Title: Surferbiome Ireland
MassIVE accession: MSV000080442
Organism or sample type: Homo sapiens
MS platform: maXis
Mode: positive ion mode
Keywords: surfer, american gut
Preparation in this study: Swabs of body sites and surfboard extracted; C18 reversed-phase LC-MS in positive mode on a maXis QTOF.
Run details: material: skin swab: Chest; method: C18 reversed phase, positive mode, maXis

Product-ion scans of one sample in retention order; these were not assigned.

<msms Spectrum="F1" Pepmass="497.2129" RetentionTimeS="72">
<mz_array>337.1040 338.1046 491.2782 153.0606 173.0949 261.1070 183.1003 188.0693 209.0753 340.1967 262.1067 237.0252 336.9597 284.0312 163.0735 227.0917 251.1260 182.0581 295.1209 283.0758 185.0811 225.1089 314.0571 367.1601 239.0837 470.0599 365.1372 275.0895 277.1242 335.0794 347.1273 279.1730 337.1677 183.0707 337.9602 350.0192</mz_array>
<intensity_array>1.00 0.37 0.14 0.13 0.13 0.13 0.12 0.12 0.12 0.12 0.12 0.11 0.11 0.11 0.11 0.11 0.11 0.11 0.11 0.10 0.10 0.10 0.10 0.10 0.10 0.10 0.10 0.10 0.10 0.10 0.10 0.09 0.09 0.09 0.09 0.09</intensity_array>
</msms>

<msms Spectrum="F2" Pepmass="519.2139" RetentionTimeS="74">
<mz_array>188.0701 205.1010 337.1031 206.1018 170.0541 233.0726 189.0684 289.0906 365.1374 315.1218 345.0646 131.9463 300.1242 197.0808 291.0746 261.0985 285.1431 292.1507 190.0865 147.0657 187.0729 234.1998 280.1137 399.1130 321.1028 475.1288 305.1384 474.2107 424.1592 132.0810 338.0834 241.1006 358.2148 281.1693 136.0744 312.1542</mz_array>
<intensity_array>1.00 0.69 0.28 0.26 0.21 0.21 0.20 0.20 0.19 0.19 0.17 0.17 0.17 0.16 0.16 0.15 0.15 0.15 0.15 0.14 0.14 0.14 0.14 0.14 0.13 0.13 0.13 0.13 0.12 0.12 0.12 0.12 0.12 0.11 0.11 0.11</intensity_array>
</msms>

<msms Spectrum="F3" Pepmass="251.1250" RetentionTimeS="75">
<mz_array>194.0894 190.0563 197.1281 105.0311 191.0774 95.0842 183.1002 211.0177 109.0620 177.0664 181.0456 128.0818 233.0269 171.1441 232.1295 118.0848 175.9783 197.1085 215.0972 235.0735 149.1315 235.1162 123.0413 192.1502 233.0724 208.9524 214.1740</mz_array>
<intensity_array>1.00 0.83 0.80 0.79 0.79 0.73 0.72 0.72 0.70 0.70 0.65 0.63 0.62 0.59 0.57 0.56 0.56 0.56 0.49 0.47 0.44 0.42 0.41 0.41 0.35 0.07 0.07</intensity_array>
</msms>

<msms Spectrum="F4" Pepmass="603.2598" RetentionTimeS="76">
<mz_array>365.1407 453.3087 307.9188 365.6797 261.1105 215.9581 381.0038 409.3799 263.1420 261.0598 289.1497 391.0801 411.1354 241.1097 188.0665 223.0229 273.1279 364.9616 278.0679 366.1413 407.1388 485.1639 337.1200 233.0936 262.1142 291.1049 336.2118 441.1475 227.1653 397.1375 413.1087 413.1451 252.1191 389.1720 569.1993 327.0464</mz_array>
<intensity_array>1.00 0.57 0.56 0.54 0.52 0.51 0.50 0.49 0.47 0.46 0.45 0.44 0.43 0.43 0.42 0.41 0.41 0.41 0.39 0.39 0.39 0.39 0.38 0.37 0.35 0.35 0.34 0.33 0.32 0.32 0.31 0.31 0.31 0.31 0.30 0.29</intensity_array>
</msms>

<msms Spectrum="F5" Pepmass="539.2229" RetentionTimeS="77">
<mz_array>337.1052 338.1062 225.1064 340.1122 319.0649 347.1280 207.0947 181.0483 149.0597 223.0259 416.1081 352.2130 185.0826 259.0948 422.2616 328.6626 181.0804 295.0491 310.0924 229.1230 260.0813 225.0581 233.0755 227.1144 357.0456 313.2121 391.1982 217.0667 249.0669 365.1377 395.0686 224.0423 349.1939 165.8905 355.1252 291.0779</mz_array>
<intensity_array>1.00 0.43 0.35 0.19 0.18 0.17 0.17 0.15 0.15 0.14 0.14 0.14 0.13 0.13 0.13 0.13 0.12 0.12 0.12 0.12 0.12 0.12 0.12 0.11 0.11 0.11 0.11 0.10 0.10 0.10 0.10 0.10 0.10 0.10 0.10 0.09</intensity_array>
</msms>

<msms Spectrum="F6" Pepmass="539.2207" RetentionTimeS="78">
<mz_array>337.1068 338.1075 225.1102 218.0842 332.0879 325.1369 299.1505 307.1278 225.1307 380.1083 149.0660 227.1145 261.1371 372.0747 276.0399 143.8842 281.1360 226.1091 365.1299 233.0665 218.7511 223.0943 231.0468 314.1628 383.0516 389.0860 339.1159 408.1223 138.0946 341.1506 202.8176 225.1217 323.0757 244.0511 365.9803 444.1549</mz_array>
<intensity_array>1.00 0.25 0.15 0.14 0.13 0.11 0.11 0.10 0.10 0.10 0.10 0.10 0.10 0.10 0.09 0.09 0.09 0.08 0.08 0.08 0.08 0.08 0.08 0.08 0.08 0.08 0.07 0.07 0.07 0.07 0.07 0.07 0.07 0.06 0.06 0.06</intensity_array>
</msms>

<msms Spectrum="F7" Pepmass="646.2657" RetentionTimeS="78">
<mz_array>149.0594 315.1251 337.1040 375.0638 332.1460 467.0135 437.0533 487.0795 335.1777 127.0715 292.8000 525.0605 370.0491 316.1201 185.0772 464.8039 355.0165 372.1591 445.2364 554.5977 276.9852 437.1115 304.7531 445.1567 380.0037 231.0558 277.1738 293.1708 239.9446 207.9767 276.0993 426.1430 283.0256 398.1050 461.0914 475.0421</mz_array>
<intensity_array>1.00 0.46 0.36 0.25 0.23 0.22 0.20 0.20 0.20 0.18 0.18 0.18 0.18 0.17 0.17 0.16 0.16 0.16 0.16 0.16 0.15 0.15 0.15 0.15 0.14 0.13 0.13 0.13 0.12 0.12 0.12 0.12 0.11 0.11 0.11 0.10</intensity_array>
</msms>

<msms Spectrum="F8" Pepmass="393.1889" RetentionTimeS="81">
<mz_array>233.0795 234.0823 183.0966 188.0710 181.0832 235.0573 377.3317 337.0991 269.2328 368.2237 372.7270 205.0939 183.1434 235.0829 225.1119 261.1095 381.0197 338.2344 184.0996 233.1637 231.1728 233.1134 143.1079 204.8553 229.0178 234.7691 113.1309 235.1317 263.1745 220.1234 235.1043 285.0022 345.1644 223.0973 245.0677 255.0823</mz_array>
<intensity_array>1.00 0.22 0.19 0.14 0.12 0.11 0.10 0.09 0.08 0.08 0.08 0.08 0.07 0.07 0.07 0.07 0.07 0.07 0.07 0.07 0.07 0.06 0.06 0.06 0.06 0.06 0.06 0.06 0.06 0.05 0.05 0.05 0.05 0.05 0.05 0.05</intensity_array>
</msms>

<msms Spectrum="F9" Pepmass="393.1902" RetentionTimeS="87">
<mz_array>233.0781 234.0805 231.1706 128.0234 183.0969 155.9639 391.2023 134.0508 234.1268 118.0870 354.1369 310.1823 167.0344 161.0743 283.0290 220.9853 184.1265 278.0880 279.1630 151.0946 375.1793 203.7954 281.1360 346.1326 347.1873 310.1100 391.2794 167.0729 253.0544 357.2072 378.1808 240.1078 267.0486 241.0420 223.1002 185.0989</mz_array>
<intensity_array>1.00 0.20 0.16 0.13 0.13 0.10 0.10 0.09 0.09 0.09 0.09 0.08 0.08 0.08 0.08 0.08 0.07 0.07 0.07 0.07 0.07 0.07 0.07 0.07 0.07 0.07 0.07 0.07 0.07 0.07 0.07 0.06 0.06 0.06 0.06 0.06</intensity_array>
</msms>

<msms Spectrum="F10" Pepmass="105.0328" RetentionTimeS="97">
<mz_array>105.0348 104.0677 105.0046 105.0637</mz_array>
<intensity_array>1.00 0.37 0.25 0.11</intensity_array>
</msms>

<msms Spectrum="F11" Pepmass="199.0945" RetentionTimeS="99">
<mz_array>199.0968 181.0834 158.1161 140.0507 125.1696 154.0854 142.0635 97.0599 123.0437 93.0676 117.0706 154.1644 165.0953 155.0715 183.0250 95.0630 105.0353 121.1031 197.0836 183.1031 180.1055 141.0938 181.0511 90.9663 138.0923 141.0536 182.0475 142.0825 182.0904 147.1067 111.1144 163.0761 171.1131 173.0815 181.1180 174.9647</mz_array>
<intensity_array>1.00 0.60 0.42 0.42 0.36 0.34 0.33 0.31 0.31 0.31 0.30 0.30 0.30 0.30 0.30 0.29 0.29 0.29 0.28 0.28 0.27 0.27 0.27 0.26 0.26 0.25 0.23 0.22 0.21 0.21 0.20 0.20 0.20 0.20 0.19 0.17</intensity_array>
</msms>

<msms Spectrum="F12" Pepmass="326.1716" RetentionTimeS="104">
<mz_array>326.1677 156.0756 110.0679 192.1035 95.0688 209.0589 167.1038 168.1049 183.0976 151.0799 127.1432 196.1192 219.1099 138.0993 185.0475 291.0882 120.0805 289.1752 95.0843 208.1545 309.1936 223.0973 265.1322 265.2520 129.0691 177.1009 150.9651 233.7832 248.1737 115.0929 264.0878 297.0021 273.1577 287.0327 224.1257 305.0551</mz_array>
<intensity_array>1.00 0.56 0.37 0.35 0.34 0.33 0.32 0.32 0.31 0.30 0.28 0.28 0.28 0.26 0.26 0.26 0.25 0.25 0.25 0.25 0.25 0.24 0.24 0.24 0.23 0.23 0.21 0.21 0.21 0.21 0.20 0.20 0.20 0.20 0.19 0.19</intensity_array>
</msms>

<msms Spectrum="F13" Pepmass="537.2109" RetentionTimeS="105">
<mz_array>337.1038 338.1041 225.1163 365.1341 339.1128 207.1005 262.1178 355.1477 298.1646 284.0968 338.1357 149.0588 349.2052 163.0735 224.0900 307.1487 291.0395 334.0905 156.0781 276.1059 301.0964 221.0829 223.9978 525.1334 223.0925 399.0813 435.1231 249.1579 297.1289 331.1937 391.1630 394.0343 225.0343 329.0628 233.0861 234.0842</mz_array>
<intensity_array>1.00 0.23 0.22 0.21 0.14 0.10 0.10 0.09 0.09 0.09 0.09 0.09 0.09 0.09 0.08 0.08 0.08 0.07 0.07 0.07 0.07 0.07 0.07 0.07 0.07 0.07 0.07 0.07 0.07 0.07 0.06 0.06 0.06 0.06 0.06 0.06</intensity_array>
</msms>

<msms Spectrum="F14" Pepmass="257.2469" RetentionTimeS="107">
<mz_array>163.0763 239.1263 239.1470 105.0329 123.0789 155.1210 155.0839 201.1875 151.0922 167.1206 241.1424 161.0592 173.1080 89.0596 241.0668 257.2478 212.0356 101.0582 137.0734 97.0267 179.0011 113.1034 133.0676 153.1246 240.1291 118.0935 153.0901 194.0564 203.0696 233.0302 192.9227 195.0129 197.1255 215.0158 174.9778 164.0803</mz_array>
<intensity_array>1.00 0.60 0.56 0.37 0.30 0.22 0.21 0.21 0.21 0.20 0.20 0.19 0.19 0.19 0.18 0.17 0.17 0.16 0.16 0.15 0.15 0.15 0.15 0.15 0.15 0.14 0.14 0.14 0.14 0.14 0.14 0.14 0.14 0.14 0.13 0.13</intensity_array>
</msms>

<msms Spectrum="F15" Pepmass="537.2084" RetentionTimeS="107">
<mz_array>337.1061 338.1088 225.1097 480.1684 198.0923 365.1407 340.0978 509.0287 238.9542 223.0924 265.1129 438.1471 243.0863 285.0794 221.0711 309.1307 239.1171 306.1497 156.0856 198.0168 308.2262 309.0993 97.0286 288.2498 149.0515 201.0916 249.9902 256.0579 291.2070 321.0923 339.1307 226.1480 283.1495 285.1801 366.1401 207.1062</mz_array>
<intensity_array>1.00 0.23 0.19 0.07 0.07 0.06 0.06 0.06 0.06 0.06 0.06 0.06 0.06 0.06 0.06 0.05 0.05 0.05 0.05 0.05 0.05 0.05 0.05 0.05 0.05 0.05 0.05 0.05 0.05 0.05 0.05 0.05 0.05 0.05 0.05 0.04</intensity_array>
</msms>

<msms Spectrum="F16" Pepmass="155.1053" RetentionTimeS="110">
<mz_array>143.0390 109.1036 99.0064 77.0091 93.0702 99.0440 137.0963 95.0843 111.0834 129.0533 155.1082 86.0225 106.0318 128.1179 138.0947 87.0061 113.9612 105.0312 110.0963 137.0571</mz_array>
<intensity_array>1.00 0.89 0.87 0.78 0.78 0.78 0.78 0.75 0.70 0.70 0.68 0.67 0.65 0.63 0.61 0.58 0.58 0.57 0.56 0.39</intensity_array>
</msms>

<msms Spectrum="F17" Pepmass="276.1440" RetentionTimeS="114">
<mz_array>116.0349 276.1413 111.0797 188.0694 258.1359 162.0430 88.0382 129.0691 136.8826 215.0245 111.0452 97.0913 107.0865 79.9285 139.0751 265.1452 261.2335 178.0731 130.0919 211.1386 130.0556 197.0417 225.1536 118.0849 149.0952 204.0566 257.1510 184.0753 167.0695 170.0564 259.1604 173.1132 205.1171 232.1476 259.1173 115.9175</mz_array>
<intensity_array>1.00 0.88 0.83 0.76 0.74 0.66 0.62 0.53 0.52 0.50 0.49 0.48 0.48 0.47 0.45 0.45 0.44 0.43 0.42 0.42 0.42 0.42 0.42 0.41 0.41 0.41 0.41 0.40 0.38 0.38 0.38 0.38 0.38 0.38 0.38 0.37</intensity_array>
</msms>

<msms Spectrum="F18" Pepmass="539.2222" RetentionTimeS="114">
<mz_array>337.1063 338.1107 225.1087 366.1363 277.1044 183.1138 343.1693 474.6783 110.0671 336.9962 173.0505 318.1425 339.1003 221.1006 274.2001 335.9169 183.0949 295.0424 441.7117 226.1061 190.0318 284.1136 338.1759 224.0930 352.1687 225.0612 418.9190 251.1329 309.1307 495.7693 223.1007 226.1300 315.1168 366.0906 344.1458 164.0726</mz_array>
<intensity_array>1.00 0.34 0.20 0.14 0.11 0.11 0.11 0.10 0.10 0.10 0.10 0.10 0.09 0.09 0.09 0.09 0.09 0.09 0.09 0.09 0.08 0.08 0.08 0.08 0.08 0.08 0.08 0.08 0.08 0.08 0.08 0.08 0.08 0.08 0.07 0.07</intensity_array>
</msms>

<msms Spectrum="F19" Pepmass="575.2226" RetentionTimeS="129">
<mz_array>365.1331 337.1046 261.1079 366.1377 338.1049 138.0688 225.0609 263.0935 331.1137 276.1452 224.0927 366.1789 171.0998 308.1594 227.0903 266.2562 175.0591 285.1729 413.2458 438.2296 205.1054 307.0264 183.0920 308.1050 168.0634 228.1339 243.1003 377.1257 444.3722 201.1290 227.0633 233.0784 301.2096 326.0981 329.0263 385.1666</mz_array>
<intensity_array>1.00 0.85 0.51 0.27 0.23 0.18 0.17 0.17 0.17 0.17 0.15 0.15 0.15 0.15 0.14 0.14 0.14 0.14 0.14 0.14 0.13 0.13 0.13 0.13 0.13 0.13 0.13 0.13 0.13 0.12 0.12 0.12 0.12 0.12 0.12 0.12</intensity_array>
</msms>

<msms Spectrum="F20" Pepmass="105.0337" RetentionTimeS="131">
<mz_array>105.0342 79.0141</mz_array>
<intensity_array>1.00 0.17</intensity_array>
</msms>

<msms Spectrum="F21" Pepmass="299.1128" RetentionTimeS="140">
<mz_array>268.0699 277.0740 283.1775 115.0524 119.0850 281.1414 185.0787 209.0813 247.1759 194.0602 139.8193 256.1884 171.0351 245.0553 173.0610 217.0406 280.1638 126.0563 177.0966 111.0893 183.0811 254.1372 191.0334 264.1322 280.0924 86.0317 195.0518 178.0918 223.0990 123.0415 259.0656 263.1649 184.1132 205.1229 262.1405 220.0719</mz_array>
<intensity_array>1.00 0.89 0.56 0.52 0.48 0.46 0.45 0.42 0.41 0.39 0.38 0.38 0.36 0.35 0.34 0.34 0.33 0.33 0.32 0.32 0.32 0.32 0.31 0.31 0.31 0.30 0.30 0.30 0.30 0.29 0.29 0.29 0.29 0.29 0.29 0.28</intensity_array>
</msms>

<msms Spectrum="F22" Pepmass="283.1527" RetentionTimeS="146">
<mz_array>283.1530 265.1418 167.1064 171.1209 209.1174 165.0979 259.0471 267.0293 105.0679 187.1356 251.0884 169.1245 120.0806 265.2554 127.0761 155.1087 157.1015 247.1317 223.1365 98.1046 260.0366 101.0622 159.1176 99.0797 134.0992 137.1596 179.1049 248.0674 268.0990 261.0666 100.1133 181.0844 197.0307 201.1311 236.1784 268.0762</mz_array>
<intensity_array>1.00 0.33 0.31 0.15 0.13 0.13 0.13 0.12 0.11 0.11 0.11 0.11 0.11 0.11 0.10 0.10 0.10 0.10 0.10 0.10 0.10 0.10 0.10 0.09 0.09 0.09 0.09 0.09 0.09 0.09 0.09 0.09 0.09 0.09 0.09 0.09</intensity_array>
</msms>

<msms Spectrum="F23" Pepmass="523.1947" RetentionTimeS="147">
<mz_array>337.1052 338.1098 251.1293 283.1511 283.1180 209.0735 281.1321 265.1163 163.0762 267.1210 268.0860 337.1524 317.1707 301.1067 339.1403 283.0660 103.0442 247.0915 307.1081 435.1790 145.0478 227.1207 284.1640 402.1570 306.6996 339.1794 503.2644 141.0891 429.1482 85.0316 335.0033 197.1228 234.0844 387.1713 239.1356 263.1133</mz_array>
<intensity_array>1.00 0.25 0.11 0.11 0.10 0.10 0.09 0.08 0.08 0.07 0.07 0.07 0.07 0.07 0.06 0.06 0.06 0.06 0.06 0.06 0.05 0.05 0.05 0.05 0.05 0.05 0.05 0.05 0.05 0.05 0.05 0.05 0.05 0.05 0.05 0.05</intensity_array>
</msms>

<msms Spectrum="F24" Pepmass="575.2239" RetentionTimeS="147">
<mz_array>337.1055 365.1350 261.1098 181.0519 338.1101 343.0988 360.1212 505.2910 556.3503 401.0496 414.6905 142.0754 169.0538 226.1600 238.0149 309.1483 350.0789 167.0730 326.1703 334.1852 573.2981 179.1092 207.1349 339.1235 143.1175 227.0907 265.1473 366.1416 572.6342 203.0386 297.0914 287.0665 571.7783 489.1264 557.2509 280.1006</mz_array>
<intensity_array>1.00 0.50 0.41 0.19 0.18 0.17 0.15 0.14 0.14 0.13 0.13 0.13 0.13 0.13 0.13 0.13 0.13 0.12 0.12 0.12 0.12 0.12 0.12 0.12 0.12 0.12 0.12 0.12 0.12 0.12 0.12 0.11 0.11 0.11 0.11 0.11</intensity_array>
</msms>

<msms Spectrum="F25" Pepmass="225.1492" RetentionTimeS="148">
<mz_array>225.1474 143.1057 95.0837 149.1000 167.1064 123.0848 133.0989 155.0666 189.1280 105.0740 207.1024 167.0660 207.0605 208.1367 183.1004 207.1423 96.0947 139.0799 99.0797 184.0700 113.0590 209.1381 99.0441 151.1099 194.0564 114.0631 136.9362 107.0845 109.0974 209.0840 209.1531 181.1241 141.0938 163.1117 179.1039 199.0925</mz_array>
<intensity_array>1.00 0.90 0.82 0.79 0.55 0.53 0.49 0.46 0.45 0.43 0.40 0.36 0.36 0.35 0.35 0.35 0.34 0.34 0.33 0.32 0.32 0.31 0.31 0.31 0.31 0.30 0.29 0.29 0.29 0.29 0.29 0.28 0.28 0.28 0.28 0.28</intensity_array>
</msms>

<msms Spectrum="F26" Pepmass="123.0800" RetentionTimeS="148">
<mz_array>105.0710 123.0822 95.0882 104.0609 82.0232 91.0232 81.0664 105.0414 79.0531 96.0521 104.0070 95.9781</mz_array>
<intensity_array>1.00 0.98 0.80 0.65 0.60 0.53 0.52 0.50 0.48 0.37 0.36 0.24</intensity_array>
</msms>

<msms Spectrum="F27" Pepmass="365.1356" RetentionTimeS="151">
<mz_array>365.1363 363.2025 118.1541 231.0772 200.0445 233.0880 153.0853 310.2188 201.1002 234.0571 297.1325 84.0429 298.0927 328.1946 345.1646 195.0963 161.0744 183.1569 283.1831 309.1214 276.0897 185.1249 209.1178 272.1568 363.3349 333.1866 236.0655 241.0885 335.1562 185.0855 112.0931 160.9887 232.1572 235.1135 349.1511 136.0723</mz_array>
<intensity_array>1.00 0.12 0.09 0.09 0.09 0.09 0.09 0.08 0.08 0.08 0.08 0.08 0.08 0.08 0.08 0.08 0.07 0.07 0.07 0.07 0.07 0.07 0.07 0.07 0.07 0.07 0.07 0.07 0.07 0.07 0.06 0.06 0.06 0.06 0.06 0.06</intensity_array>
</msms>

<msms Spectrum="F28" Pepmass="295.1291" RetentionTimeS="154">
<mz_array>295.1305 251.1419 113.0949 107.0845 278.1326 277.1221 140.0592 155.0740 161.0391 199.1458 96.0521 163.0330 145.0981 97.0286 231.0953 106.0380 209.0763 125.0340 167.1411 121.0628 144.0727 115.1057 259.0823 247.0571 276.1656 115.0375 183.1381 139.0822 108.0390 143.1045 158.1137 233.1456 281.1695 139.0517 144.1109 147.0995</mz_array>
<intensity_array>1.00 0.12 0.11 0.10 0.10 0.10 0.10 0.09 0.09 0.08 0.08 0.08 0.08 0.08 0.08 0.08 0.08 0.07 0.07 0.07 0.07 0.07 0.07 0.07 0.07 0.07 0.07 0.07 0.07 0.07 0.07 0.07 0.07 0.06 0.06 0.06</intensity_array>
</msms>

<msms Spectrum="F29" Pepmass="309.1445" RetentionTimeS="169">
<mz_array>309.1444 307.1519 293.1554 275.1506 139.0483 155.1073 291.1529 233.2123 147.0368 141.0783 205.1570 184.1131 233.1485 276.1192 83.0870 219.0990 237.0888 307.2110 121.0606 168.0637 187.1083 141.0962 257.1310 275.1957 219.0159 262.1822 173.1159 231.2705 295.1654 272.1566 251.1297 135.1139 163.0710 166.0929 216.0986 220.9617</mz_array>
<intensity_array>1.00 0.20 0.17 0.12 0.12 0.12 0.11 0.09 0.09 0.09 0.08 0.08 0.08 0.08 0.08 0.08 0.08 0.08 0.07 0.07 0.07 0.07 0.07 0.07 0.07 0.07 0.07 0.07 0.07 0.07 0.07 0.07 0.07 0.07 0.07 0.06</intensity_array>
</msms>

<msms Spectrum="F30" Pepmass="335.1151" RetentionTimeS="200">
<mz_array>230.0703 105.0340 145.0186 285.0650 231.0726 150.0620 160.9935 267.0556 207.0567 149.0588 179.0036 95.0881 163.0237 197.0119 299.1458 181.0371 300.1517 215.0256 298.1267 249.0447 306.7029 232.0671 175.1119 164.9956 198.0132 199.0929 333.1740 137.0617 230.0115 238.0484 177.0480 235.1346 106.0442 107.0869 99.0466 203.1375</mz_array>
<intensity_array>1.00 0.13 0.08 0.08 0.08 0.07 0.07 0.06 0.06 0.05 0.05 0.04 0.04 0.03 0.03 0.03 0.03 0.03 0.03 0.03 0.03 0.02 0.02 0.02 0.02 0.02 0.02 0.02 0.02 0.02 0.02 0.02 0.02 0.02 0.02 0.02</intensity_array>
</msms>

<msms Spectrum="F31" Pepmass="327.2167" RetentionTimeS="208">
<mz_array>273.1844 107.0848 125.0979 143.1064 81.0699 168.1048 295.1904 309.1730 309.2047 325.1935 211.1698 146.1065 125.0575 147.1163 121.1013 97.0618 111.0808 181.0841 227.1594 293.1347 95.0840 95.0455 99.0414 213.1194 148.0823 169.0850 205.1215 293.1798 195.1321 273.1510 291.1958 109.0666 159.0773 163.1126 155.2026 297.1116</mz_array>
<intensity_array>1.00 0.80 0.77 0.71 0.65 0.58 0.57 0.55 0.54 0.54 0.54 0.52 0.48 0.47 0.47 0.46 0.46 0.44 0.43 0.43 0.42 0.41 0.40 0.40 0.38 0.38 0.38 0.38 0.37 0.37 0.37 0.37 0.37 0.37 0.36 0.36</intensity_array>
</msms>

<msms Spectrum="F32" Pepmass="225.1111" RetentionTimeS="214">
<mz_array>225.1096 127.0758 149.0614 127.1090 161.0957 99.0479 209.1540 165.0962 212.9573 79.0125 149.0941 190.1288 181.0647 166.1239 135.0956 136.0839 149.1318 148.1237 223.0263 207.1397 131.0506 137.0992 204.9438 208.1319 121.1001 139.0753 123.0769 179.1094 191.1406 163.1398 143.8963 151.0753 95.0495 97.0659 179.0030 165.1287</mz_array>
<intensity_array>1.00 0.25 0.24 0.22 0.22 0.20 0.17 0.15 0.15 0.15 0.13 0.13 0.13 0.12 0.12 0.12 0.12 0.11 0.11 0.11 0.11 0.11 0.11 0.11 0.10 0.10 0.10 0.10 0.10 0.10 0.10 0.10 0.09 0.09 0.09 0.09</intensity_array>
</msms>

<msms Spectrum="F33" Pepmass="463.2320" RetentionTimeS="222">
<mz_array>463.2372 349.1826 149.0605 283.1707 107.0484 461.2275 105.0657 295.1746 331.1643 391.1912 233.0801 127.1123 307.1709 207.1374 345.1823 250.1449 308.1747 211.1336 251.1314 309.1687 447.2766 288.1211 317.1431 133.0631 159.1198 373.1817 288.0873 206.1344 131.0890 173.0581 290.2135 238.1409 370.0677 139.0749 139.1101 167.1087</mz_array>
<intensity_array>1.00 0.93 0.73 0.67 0.66 0.62 0.57 0.56 0.54 0.53 0.51 0.50 0.50 0.49 0.49 0.48 0.48 0.47 0.47 0.46 0.45 0.42 0.41 0.41 0.40 0.40 0.39 0.38 0.37 0.37 0.37 0.36 0.36 0.35 0.35 0.35</intensity_array>
</msms>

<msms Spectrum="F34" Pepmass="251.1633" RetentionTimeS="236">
<mz_array>251.1637 241.1598 235.1823 135.0818 185.1155 167.1144 233.1216 225.1481 203.0728 210.9548 217.1581 180.0151 228.1017 175.1070 85.0659 111.0811 171.1160 95.0845 162.0094 207.1352 235.1652 117.0527 127.1099 119.0331 101.0604 117.8476 176.0605 177.0891 195.1021 133.0999 161.1315 231.8275 235.1707 193.1053 227.7955 167.0579</mz_array>
<intensity_array>1.00 0.36 0.35 0.34 0.34 0.32 0.30 0.30 0.28 0.28 0.28 0.27 0.25 0.24 0.24 0.23 0.23 0.22 0.22 0.22 0.22 0.22 0.22 0.21 0.21 0.21 0.20 0.19 0.19 0.19 0.19 0.19 0.19 0.18 0.17 0.15</intensity_array>
</msms>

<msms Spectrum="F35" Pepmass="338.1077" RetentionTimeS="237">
<mz_array>338.1088 166.1264 222.0773 167.0684 322.1976 224.1599 321.1669 196.0804 181.0887 207.1035 154.9033 335.1489 229.0932 335.0762 165.1389 178.0043 285.1938 182.1549 145.1026 139.0846 187.1454 239.1388 295.1588 149.0941 219.1425 319.2124 305.1387 208.1289 98.0594 137.0991 173.0690 183.1028 196.1667 292.1917 123.0504 137.0621</mz_array>
<intensity_array>1.00 0.25 0.20 0.17 0.16 0.14 0.14 0.13 0.13 0.13 0.12 0.12 0.12 0.12 0.11 0.11 0.11 0.11 0.11 0.11 0.11 0.10 0.10 0.10 0.10 0.10 0.10 0.10 0.10 0.10 0.10 0.10 0.10 0.10 0.10 0.10</intensity_array>
</msms>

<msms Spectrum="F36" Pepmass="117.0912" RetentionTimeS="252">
<mz_array>100.0774 88.0737 117.0891</mz_array>
<intensity_array>1.00 0.96 0.73</intensity_array>
</msms>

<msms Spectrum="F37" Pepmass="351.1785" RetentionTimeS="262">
<mz_array>351.1754 278.2171 349.1992 331.1767 151.0946 211.1506 173.1288 132.1038 334.3119 101.0241 173.1000 107.0145 214.1450 340.1451 235.1071 259.0819 273.1759 339.9545 290.1764 149.1291 185.0825 194.1420 139.1360 207.1204 136.0836 149.0587 123.0369 153.0826 170.0796 181.0509 207.1890 315.1746 148.0459 265.1159 143.1054 263.1936</mz_array>
<intensity_array>1.00 0.24 0.18 0.15 0.14 0.13 0.13 0.12 0.12 0.12 0.12 0.11 0.11 0.11 0.11 0.11 0.10 0.10 0.10 0.10 0.10 0.10 0.10 0.10 0.10 0.10 0.10 0.10 0.10 0.10 0.10 0.10 0.09 0.09 0.09 0.09</intensity_array>
</msms>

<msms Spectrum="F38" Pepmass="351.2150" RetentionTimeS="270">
<mz_array>351.2156 105.0346 165.0915 329.1819 149.1438 349.1993 107.0845 125.0940 151.0917 198.1595 149.1049 238.0762 255.1394 317.2498 138.1227 183.1074 191.1432 315.2093 341.1654 145.0526 150.9444 225.0672 274.1277 119.0806 245.0583 245.1517 205.1570 331.1890 299.1918 112.0888 147.1188 333.1950 335.2126 171.0845 224.1407 239.1171</mz_array>
<intensity_array>1.00 0.17 0.13 0.12 0.12 0.12 0.10 0.10 0.10 0.10 0.10 0.10 0.10 0.09 0.09 0.09 0.09 0.09 0.09 0.09 0.09 0.09 0.09 0.09 0.09 0.09 0.08 0.08 0.08 0.08 0.08 0.08 0.08 0.08 0.08 0.08</intensity_array>
</msms>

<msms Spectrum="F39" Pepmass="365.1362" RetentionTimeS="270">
<mz_array>365.1356 363.1703 322.1689 203.1008 363.2346 179.1480 310.1556 132.0879 219.1012 137.0571 93.0273 348.1771 355.2114 363.3650 166.0878 219.1218 313.1771 100.0854 111.0830 223.1003 247.2414 363.2816 84.0519 167.0700 191.0992 217.0258 223.1384 139.1103 121.1065 207.0319 235.0982 241.1131 346.3472 134.1083 215.2695 309.1482</mz_array>
<intensity_array>1.00 0.18 0.14 0.13 0.13 0.12 0.11 0.09 0.09 0.09 0.09 0.09 0.09 0.09 0.09 0.08 0.08 0.08 0.08 0.08 0.08 0.08 0.08 0.08 0.08 0.08 0.08 0.08 0.08 0.08 0.08 0.08 0.08 0.07 0.07 0.07</intensity_array>
</msms>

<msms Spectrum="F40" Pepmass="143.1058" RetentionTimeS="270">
<mz_array>143.1058 125.0993 97.0987 125.0539 98.8779</mz_array>
<intensity_array>1.00 0.38 0.22 0.22 0.17</intensity_array>
</msms>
